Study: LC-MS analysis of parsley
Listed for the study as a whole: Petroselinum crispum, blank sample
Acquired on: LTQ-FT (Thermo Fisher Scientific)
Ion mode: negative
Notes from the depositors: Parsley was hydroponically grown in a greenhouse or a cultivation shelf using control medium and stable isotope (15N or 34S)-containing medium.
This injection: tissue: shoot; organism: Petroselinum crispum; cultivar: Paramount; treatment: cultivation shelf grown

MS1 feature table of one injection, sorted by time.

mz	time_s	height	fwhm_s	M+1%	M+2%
573.1828	2781	2.2e4	15	-	-
979.2748	2783	5.7e4	24	54	-
1083.3580	2783	4.3e4	20	47	-
415.1612	2783	2.5e4	28	-	-
1259.2961	2785	5.3e4	15	58	27
1289.3069	2785	3.1e4	11	46	-
1001.4460	2785	2.5e4	18	37	-
1105.5104	2785	2.1e4	34	-	-
949.2628	2788	3.4e4	28	-	-
593.1357	2788	3.0e4	24	-	-
552.7780	2788	3.0e4	18	-	-
1172.3077	2788	2.1e4	11	98	-
614.1960	2790	3.6e4	20	-	-
690.9682	2790	3.4e4	16	-	-
789.6741	2790	2.1e4	20	-	-
841.4084	2792	4.8e4	25	40	-
1250.3042	2792	3.8e4	20	49	-
629.1279	2792	3.6e4	30	-	-
593.1382	2792	3.0e4	17	-	-
552.7667	2792	2.8e4	15	-	-
1484.3903	2794	3.5e4	13	161	-
1223.2867	2794	3.1e4	19	67	-
640.1458	2794	2.3e4	11	-	-
479.2137	2797	4.3e4	14	-	-
1073.3744	2797	3.9e4	12	48	-
1067.3644	2797	3.3e4	19	72	-
1207.3756	2801	3.7e4	13	51	-
639.1363	2801	3.5e4	24	-	-
835.3614	2801	3.3e4	10	46	-
1051.3694	2801	3.1e4	17	65	-
987.3376	2801	3.0e4	28	-	-
985.3211	2801	3.0e4	17	69	-
633.1825	2801	2.7e4	21	36	-
690.9455	2801	2.6e4	17	-	-
1059.3586	2801	2.4e4	17	-	-
1381.8704	2801	2.2e4	32	-	-
595.1666	2803	1.1e5	8	31	-
1085.3742	2803	1.0e5	12	54	17
419.1922	2803	9.9e4	15	24	-
911.4146	2803	5.5e4	12	32	-
1061.3752	2803	3.8e4	12	55	-
767.3708	2803	3.7e4	30	48	-
690.9567	2803	2.5e4	12	-	-
482.1882	2803	2.1e4	15	-	-
1041.2535	2803	2.1e4	10	-	-
613.2138	2805	1.2e5	25	39	9
1011.3372	2805	4.9e4	32	64	-
909.3987	2805	3.0e4	15	-	-
567.3390	2805	2.8e4	19	-	-
1069.2853	2805	2.6e4	17	59	-
552.7570	2805	2.5e4	38	-	-
1105.4858	2805	2.1e4	21	-	-
1127.2545	2807	8.6e4	14	64	19
1083.3586	2807	4.3e4	14	56	-
855.3876	2809	6.0e4	14	45	-
519.2085	2809	5.8e4	12	-	-
571.2610	2809	4.5e4	14	24	-
489.1040	2809	3.8e4	15	-	-
633.2568	2809	2.2e4	21	-	-
791.2773	2811	3.6e4	15	33	-
614.1609	2811	2.4e4	15	-	-
801.4131	2813	2.9e4	17	44	-
613.2713	2813	2.3e4	23	-	-
735.2140	2815	4.3e4	17	44	-
1067.3273	2815	3.7e4	14	54	-
475.1246	2815	2.8e4	19	-	-
593.2815	2817	6.4e4	19	33	-
573.1829	2817	5.8e4	21	25	-
589.2501	2817	3.0e4	14	42	-
599.2558	2817	2.6e4	14	39	-
607.3337	2817	2.4e4	17	-	-
1213.2910	2819	5.3e4	17	48	-
677.2657	2819	3.5e4	23	26	-
545.1302	2819	2.2e4	14	27	-
1099.2229	2821	4.1e4	13	70	-
557.1877	2821	2.5e4	17	-	-
1097.3371	2821	2.4e4	13	50	-
885.2309	2824	2.7e4	13	39	-
577.2868	2826	1.2e5	15	29	-
679.3543	2826	3.8e4	17	32	-
477.1039	2826	3.6e4	27	23	-
497.1665	2826	3.3e4	19	31	-
563.1408	2828	1.1e5	56	27	-
610.1496	2828	5.8e4	48	20	-
569.3543	2830	5.1e4	15	25	-
865.2414	2830	3.1e4	13	-	-
373.1404	2830	3.1e4	15	-	-
695.1463	2830	2.2e4	15	42	-
633.1827	2832	5.0e4	15	33	-
979.3104	2832	4.0e4	19	51	-
789.3091	2832	3.2e4	13	40	-
1103.2902	2832	2.8e4	15	59	-
583.1670	2832	2.3e4	15	-	-
831.3295	2834	1.2e5	13	45	-
415.1609	2834	1.1e5	19	19	-
571.2609	2834	9.5e4	19	25	-
371.1711	2834	7.8e4	17	20	-
549.1828	2834	2.6e4	19	-	-
721.1255	2836	5.0e4	17	37	-
821.2513	2836	4.3e4	14	37	-
551.2711	2836	3.6e4	17	33	-
665.1357	2836	3.5e4	38	-	-
547.1131	2836	2.9e4	19	28	-
629.1720	2836	2.3e4	23	27	-
697.3647	2836	2.2e4	23	36	-
847.2673	2838	1.1e5	12	41	8
929.4242	2838	7.0e4	24	41	17
863.2043	2841	1.1e5	10	46	17
861.3769	2841	5.9e4	12	46	-
853.3719	2841	5.5e4	21	40	-
995.2476	2841	2.1e4	14	38	-
669.2397	2843	3.7e4	20	38	-
523.1824	2843	2.9e4	13	-	-
445.2079	2843	2.8e4	20	-	-
923.3195	2843	2.3e4	10	-	-
519.2083	2845	5.7e4	18	28	-
559.1669	2845	4.8e4	13	32	-
571.2399	2845	2.4e4	13	-	-
1109.3903	2845	2.3e4	11	-	-
1061.3740	2847	3.3e4	14	-	-
927.4088	2847	2.6e4	25	-	-
675.2668	2847	2.1e4	24	-	-
1081.2486	2849	9.6e4	18	54	23
1031.3630	2849	7.5e4	16	42	-
885.4007	2849	4.9e4	9	29	-
1095.3587	2849	3.9e4	20	58	-
898.3646	2849	3.8e4	14	-	-
1243.3034	2849	3.7e4	17	-	-
889.4312	2849	3.6e4	11	51	-
465.1981	2849	3.4e4	14	-	-
881.3673	2849	3.4e4	16	41	-
575.1986	2849	3.3e4	19	50	-
679.1514	2849	2.6e4	16	-	-
647.2760	2849	2.1e4	12	-	-
601.2354	2851	4.4e4	14	-	-
933.4199	2851	3.9e4	12	35	-
865.1951	2851	3.6e4	10	63	-
941.4243	2851	3.2e4	19	-	-
887.4146	2851	2.9e4	19	62	-
1041.4058	2851	2.5e4	12	-	-
969.4199	2851	2.4e4	14	61	-
1366.5878	2851	2.3e4	10	-	-
991.4392	2851	2.1e4	12	-	-
1043.4230	2851	2.1e4	10	-	-
918.3264	2854	8.6e4	12	49	-
1013.4095	2854	8.3e4	12	58	-
993.4774	2854	8.3e4	12	41	-
690.9655	2854	4.9e4	23	-	-
1327.4315	2854	4.9e4	12	88	-
530.2094	2854	3.8e4	19	-	-
841.4095	2854	3.4e4	10	-	-
606.1414	2854	2.9e4	19	-	-
649.2922	2854	2.8e4	14	-	-
815.3561	2856	6.0e4	12	46	-
591.1932	2856	5.7e4	15	-	-
911.4150	2856	5.6e4	12	51	-
1213.2912	2856	5.2e4	15	65	-
1175.4065	2856	4.7e4	10	51	-
615.1930	2856	3.5e4	24	-	-
877.4296	2856	3.3e4	12	-	-
573.1827	2856	2.2e4	23	-	-
876.3513	2856	2.2e4	21	-	-
513.2191	2856	2.2e4	14	-	-
777.2249	2859	9.8e4	15	-	-
1100.2542	2859	5.2e4	17	78	-
1443.4443	2859	4.5e4	15	-	-
841.1325	2859	3.1e4	106	-	-
1093.3429	2859	3.0e4	27	-	-
1301.7991	2861	6.7e4	45	-	-
649.1186	2861	6.2e4	10	-	-
712.1365	2861	2.8e4	21	-	-
1069.3434	2861	2.3e4	19	-	-
997.2834	2864	5.7e4	16	55	-
1121.3010	2864	4.0e4	18	63	-
1059.3579	2864	3.8e4	18	-	-
129.8304	2864	3.6e4	9	-	-
325.1587	2864	3.3e4	19	-	-
1299.7032	2864	3.0e4	20	-	-
517.5946	2864	2.2e4	14	-	-
425.2045	2866	2.8e4	29	-	-
974.6667	2866	2.5e4	24	-	-
611.6072	2866	2.2e4	23	-	-
614.1781	2868	9.2e4	23	-	-
552.7623	2868	6.5e4	26	-	-
1348.9398	2868	4.8e4	47	-	-
562.5160	2868	4.0e4	54	-	-
502.5104	2868	4.0e4	23	-	-
345.4791	2868	2.9e4	16	-	-
1300.9638	2868	2.2e4	13	-	-
560.3237	2870	7.7e4	102	-	-
479.8514	2870	6.0e4	93	-	-
483.7260	2870	5.4e4	104	-	-
615.7991	2870	4.3e4	98	-	-
450.5081	2870	3.9e4	106	-	-
516.2313	2870	3.7e4	45	-	-
960.9689	2870	2.8e4	70	-	-
448.5406	2870	2.5e4	70	-	-
614.7458	2873	1.2e5	95	-	-
612.6502	2873	1.1e5	98	-	-
517.7194	2873	1.1e5	98	-	-
562.0761	2873	1.0e5	98	-	-
516.9747	2873	9.8e4	98	-	-
747.0929	2873	9.2e4	96	-	-
677.0294	2873	8.7e4	91	-	-
748.6491	2873	8.3e4	96	-	-
959.6857	2873	7.7e4	104	-	-
563.8396	2873	7.2e4	98	-	-
481.1360	2873	7.1e4	59	-	-
610.5688	2873	6.6e4	98	-	-
675.7565	2873	6.2e4	97	-	-
673.2252	2873	6.0e4	100	-	-
847.0789	2873	6.0e4	100	-	-
846.0827	2873	5.4e4	57	-	-
518.8403	2873	5.3e4	104	-	-
1354.0243	2873	4.7e4	52	-	-
483.0760	2873	4.6e4	98	-	-
519.5906	2873	4.3e4	50	72	-
520.3431	2873	4.3e4	50	-	-
671.9666	2873	4.3e4	95	-	-
674.4884	2873	4.0e4	114	-	-
561.6371	2873	3.9e4	96	-	-
482.4278	2873	3.7e4	57	-	-
564.7258	2873	3.3e4	52	-	-
517.3468	2873	3.0e4	100	-	-
516.7260	2873	2.9e4	43	-	-
564.2825	2873	2.7e4	43	-	-
749.4295	2873	2.7e4	87	-	-
963.5443	2873	2.4e4	67	-	-
448.2609	2873	2.4e4	100	-	-
654.1640	2873	2.1e4	15	-	-
519.2151	2875	1.1e5	98	34	-
562.9564	2875	1.1e5	100	-	-
750.2118	2875	1.1e5	57	-	-
561.1985	2875	8.2e4	98	-	-
1120.6240	2875	8.1e4	102	-	-
1124.1284	2875	8.0e4	91	-	-
1127.6557	2875	6.6e4	55	-	-
1122.3732	2875	6.3e4	61	-	-
518.4662	2875	5.7e4	98	-	-
839.1677	2875	5.4e4	57	-	-
1125.8895	2875	5.4e4	64	-	-
613.6963	2875	5.1e4	94	-	-
480.4929	2875	4.3e4	98	-	-
649.1631	2875	4.0e4	33	-	-
559.4517	2875	3.9e4	101	-	-
518.0925	2875	3.6e4	98	-	-
560.7608	2875	3.4e4	98	-	-
481.7810	2875	3.3e4	61	-	-
840.1486	2875	3.3e4	47	-	-
1129.4272	2875	3.1e4	61	-	-
745.5426	2875	3.0e4	63	-	-
559.8866	2875	2.9e4	50	-	-
449.9442	2875	2.8e4	97	-	-
450.7906	2875	2.6e4	100	-	-
1043.3255	2875	2.6e4	24	-	-
520.9716	2875	2.5e4	50	-	-
1299.3701	2875	2.3e4	15	94	-
1299.6269	2877	7.1e4	38	-	-
482.1041	2877	4.4e4	106	-	-
966.1346	2877	4.0e4	77	-	-
751.7812	2877	3.7e4	54	-	-
520.7195	2877	3.6e4	91	-	-
480.8144	2877	3.2e4	95	-	-
1118.8798	2877	2.5e4	102	-	-
451.0738	2877	2.4e4	61	-	-
975.1694	2877	2.2e4	40	-	-
964.8378	2879	1.1e5	98	-	-
1033.2833	2879	1.1e5	22	58	-
962.2548	2879	1.0e5	98	-	-
967.4347	2879	9.6e4	96	-	-
1301.2110	2879	5.1e4	31	-	-
480.1717	2879	3.3e4	65	-	-
567.3385	2879	3.1e4	27	-	-
449.3818	2879	2.2e4	83	-	-
552.7800	2881	5.8e4	10	-	-
502.5251	2881	4.2e4	22	-	-
345.4894	2881	3.8e4	10	-	-
845.0876	2881	3.7e4	98	-	-
368.5201	2881	3.5e4	20	-	-
921.2941	2881	3.2e4	17	-	-
460.6483	2881	2.3e4	31	-	-
1299.9608	2883	6.8e4	35	-	-
1343.8975	2883	4.0e4	61	-	-
975.6857	2883	2.4e4	20	-	-
613.2716	2883	2.3e4	15	-	-
649.1076	2885	3.8e4	33	-	-
649.1019	2885	2.4e4	40	-	-
649.1586	2887	6.6e4	43	-	-
539.2135	2887	5.4e4	13	-	-
1381.8908	2887	5.1e4	32	-	-
552.7725	2887	4.9e4	32	-	-
1300.6263	2887	4.1e4	30	-	-
345.4887	2887	2.2e4	23	-	-
690.9625	2890	5.5e4	29	-	-
614.1919	2890	5.4e4	42	-	-
1105.5234	2890	4.2e4	31	-	-
789.6689	2890	4.0e4	27	-	-
921.2755	2890	3.1e4	40	-	-
613.2496	2890	2.9e4	14	-	-
844.0958	2890	2.2e4	14	-	-
491.2135	2892	8.9e4	16	26	-
783.1626	2892	5.0e4	29	40	-
712.1366	2892	4.5e4	19	-	-
129.8304	2892	3.5e4	16	-	-
605.1333	2892	3.2e4	29	-	-
649.1700	2892	2.9e4	21	-	-
649.1807	2892	2.2e4	40	-	-
1171.4818	2892	2.1e4	16	-	-
502.5313	2892	2.1e4	21	-	-
1141.3654	2894	6.4e4	14	77	-
1107.3577	2894	4.5e4	11	-	-
533.0935	2894	4.1e4	12	-	-
685.1155	2894	2.5e4	21	-	-
695.3497	2894	2.4e4	14	-	-
539.5929	2894	2.3e4	18	-	-
539.6049	2894	2.2e4	19	-	-
719.1829	2896	7.5e4	18	-	-
857.2255	2896	4.6e4	16	83	-
831.3295	2896	2.4e4	11	-	-
939.2691	2896	2.3e4	14	-	-
606.1434	2896	2.2e4	18	-	-
417.1768	2899	5.6e4	21	-	-
415.1610	2901	3.7e4	11	-	-
631.2249	2901	3.7e4	14	-	-
1247.3677	2901	3.0e4	20	-	-
1029.3102	2901	2.9e4	9	-	-
1329.2067	2901	2.5e4	18	71	-
1147.3773	2903	3.3e4	22	50	-
1123.3533	2903	2.5e4	15	-	-
1105.3431	2906	6.6e4	18	48	-
1111.2595	2906	3.0e4	13	-	-
551.1986	2908	5.1e4	22	-	-
813.1738	2908	4.5e4	18	33	-
1089.3684	2908	3.5e4	11	-	-
455.2135	2908	3.1e4	18	-	-
742.1479	2910	3.9e4	18	-	-
457.2081	2910	2.6e4	15	-	-
1141.2713	2912	9.6e4	16	56	28
1135.3537	2912	9.1e4	20	67	25
679.1274	2912	4.4e4	20	-	-
502.5096	2912	3.0e4	27	-	-
883.3245	2914	1.1e5	11	42	-
545.1880	2914	6.3e4	11	-	-
1095.3588	2914	3.2e4	11	68	-
878.7155	2914	2.4e4	9	-	-
957.1316	2914	2.1e4	33	-	-
1125.3679	2917	1.2e5	15	55	-
1024.3472	2917	8.4e4	18	57	20
690.9332	2917	4.9e4	16	-	-
614.1695	2917	4.6e4	22	-	-
927.3153	2917	4.4e4	9	40	-
633.1829	2917	4.3e4	22	-	-
552.7500	2917	3.4e4	22	-	-
445.2082	2917	2.9e4	16	-	-
637.1684	2919	6.2e4	50	-	-
1179.3423	2919	3.4e4	13	-	-
843.2936	2919	2.4e4	20	-	-
429.1404	2921	1.2e5	22	21	-
682.1698	2921	1.1e5	28	25	-
690.9493	2921	4.7e4	16	-	-
625.3080	2921	3.1e4	22	46	-
325.1564	2921	2.1e4	20	-	-
893.2162	2923	5.8e4	22	94	-
679.1275	2923	5.5e4	12	-	-
871.3234	2923	3.3e4	20	-	-
1359.2406	2926	1.2e5	41	60	38
1020.7373	2926	9.6e4	37	-	-
473.1300	2926	5.9e4	24	-	-
787.2676	2926	5.2e4	19	41	-
607.1881	2926	2.4e4	22	-	-
875.3564	2928	8.7e4	13	52	-
1108.2430	2928	3.2e4	24	-	-
493.2291	2930	7.4e4	15	19	-
1127.3792	2930	5.1e4	30	71	-
561.1459	2930	3.7e4	24	-	-
1106.6924	2930	2.9e4	51	-	-
679.1279	2932	5.6e4	22	41	17
1021.2384	2932	4.9e4	13	-	-
1105.5013	2932	4.1e4	24	-	-
949.4657	2932	3.6e4	10	-	-
482.4274	2932	3.1e4	42	-	-
502.5140	2932	3.0e4	15	-	-
368.5123	2932	2.7e4	22	-	-
325.1588	2932	2.5e4	17	-	-
1107.2174	2932	2.5e4	26	-	-
682.1600	2934	9.5e4	49	-	-
614.1820	2934	5.5e4	22	-	-
690.9544	2934	4.9e4	15	-	-
552.7631	2934	4.5e4	55	-	-
919.3463	2934	3.9e4	11	-	-
789.6597	2934	3.3e4	19	-	-
135.8328	2934	2.6e4	41	-	-
345.4819	2934	2.5e4	33	-	-
679.1713	2936	5.1e4	46	-	-
567.3385	2936	4.7e4	14	-	-
679.1830	2936	2.2e4	36	-	-
1171.3746	2938	5.5e4	15	53	-
729.0973	2938	5.3e4	25	47	-
677.2626	2938	4.4e4	17	-	-
1169.5067	2938	2.7e4	15	-	-
